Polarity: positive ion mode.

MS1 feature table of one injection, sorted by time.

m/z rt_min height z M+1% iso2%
630.603 16.73 4.1e1 - - -
644.613 16.73 3.5e1 - - -
569.596 16.73 2.1e1 - - -
473.357 16.73 1.6e1 - - -
636.655 16.74 4.3e1 - - -
313.242 16.74 3.0e1 - - -
621.632 16.74 2.8e1 - - -
574.535 16.74 2.6e1 - - -
487.377 16.74 2.4e1 - - -
693.486 16.74 1.5e1 - - -
672.636 16.74 2.9e1 - - -
624.643 16.74 2.8e1 - - -
674.667 16.74 2.6e1 - - -
643.589 16.74 2.0e1 - - -
714.588 16.74 1.5e1 - - -
548.512 16.75 3.8e1 - - -
609.627 16.75 3.2e1 - - -
510.514 16.75 2.7e1 - - -
621.618 16.75 2.6e1 - - -
618.597 16.76 4.8e1 - - -
692.716 16.76 2.4e1 - - -
591.566 16.76 2.2e1 - - -
651.676 16.76 2.0e1 - - -
597.622 16.76 2.0e1 - - -
561.515 16.76 1.9e1 - - -
259.151 16.76 1.4e1 - - -
588.553 16.77 3.7e1 - - -
614.543 16.77 3.2e1 - - -
664.673 16.77 3.2e1 - - -
663.475 16.77 3.0e1 - - -
385.294 16.77 3.0e1 - - -
537.514 16.77 2.2e1 - - -
763.527 16.77 2.2e1 - - -
559.508 16.77 2.0e1 - - -
751.538 16.77 1.9e1 - - -
558.513 16.77 1.8e1 - - -
657.605 16.77 1.5e1 - - -
580.588 16.78 5.8e1 - - -
568.589 16.78 4.5e1 - - -
536.527 16.78 3.7e1 - - -
534.503 16.78 2.6e1 - - -
102.131 16.78 2.6e1 - - -
631.589 16.78 2.4e1 - - -
509.493 16.78 2.3e1 - - -
704.702 16.78 2.1e1 - - -
139.996 16.78 1.5e1 - - -
590.570 16.79 4.6e1 - - -
512.527 16.79 3.5e1 - - -
567.566 16.79 2.6e1 - - -
489.350 16.79 2.1e1 - - -
511.502 16.79 1.6e1 - - -
574.531 16.79 2.8e1 - - -
577.555 16.79 2.8e1 - - -
217.108 16.79 2.7e1 - - -
508.495 16.79 2.3e1 - - -
484.501 16.79 1.7e1 - - -
666.700 16.80 2.5e1 - - -
482.470 16.80 2.3e1 - - -
690.697 16.80 2.2e1 - - -
689.688 16.80 1.7e1 - - -
594.597 16.81 6.0e1 - - -
650.658 16.81 4.6e1 - - -
616.590 16.81 3.3e1 - - -
638.670 16.81 2.9e1 - - -
652.669 16.81 2.5e1 - - -
528.424 16.81 2.4e1 - - -
543.459 16.81 2.0e1 - - -
498.509 16.81 2.0e1 - - -
592.590 16.82 6.5e1 - - -
578.568 16.82 5.9e1 1 41 -
582.603 16.82 4.8e1 - - -
636.647 16.82 4.8e1 - - -
536.522 16.82 4.7e1 - - -
605.577 16.82 2.7e1 - - -
603.564 16.82 2.4e1 - - -
589.538 16.82 2.4e1 - - -
705.516 16.82 1.8e1 - - -
327.253 16.82 1.6e1 - - -
690.681 16.83 2.9e1 - - -
102.127 16.83 2.0e1 - - -
541.562 16.83 2.0e1 - - -
528.562 16.83 1.5e1 - - -
629.560 16.84 2.2e1 - - -
112.089 16.84 2.0e1 - - -
564.206 16.85 5.7e1 1 46 -
600.547 16.85 3.2e1 - - -
593.589 16.85 2.8e1 - - -
647.639 16.85 2.4e1 - - -
691.713 16.85 1.7e1 - - -
665.681 16.85 1.7e1 - - -
422.365 16.85 1.7e1 - - -
619.459 16.85 3.2e1 - - -
637.636 16.85 2.7e1 - - -
572.509 16.85 2.6e1 - - -
273.174 16.85 2.2e1 - - -
587.524 16.85 2.0e1 - - -
675.673 16.85 1.7e1 - - -
550.536 16.86 4.7e1 - - -
401.296 16.86 4.1e1 - - -
568.595 16.86 3.9e1 - - -
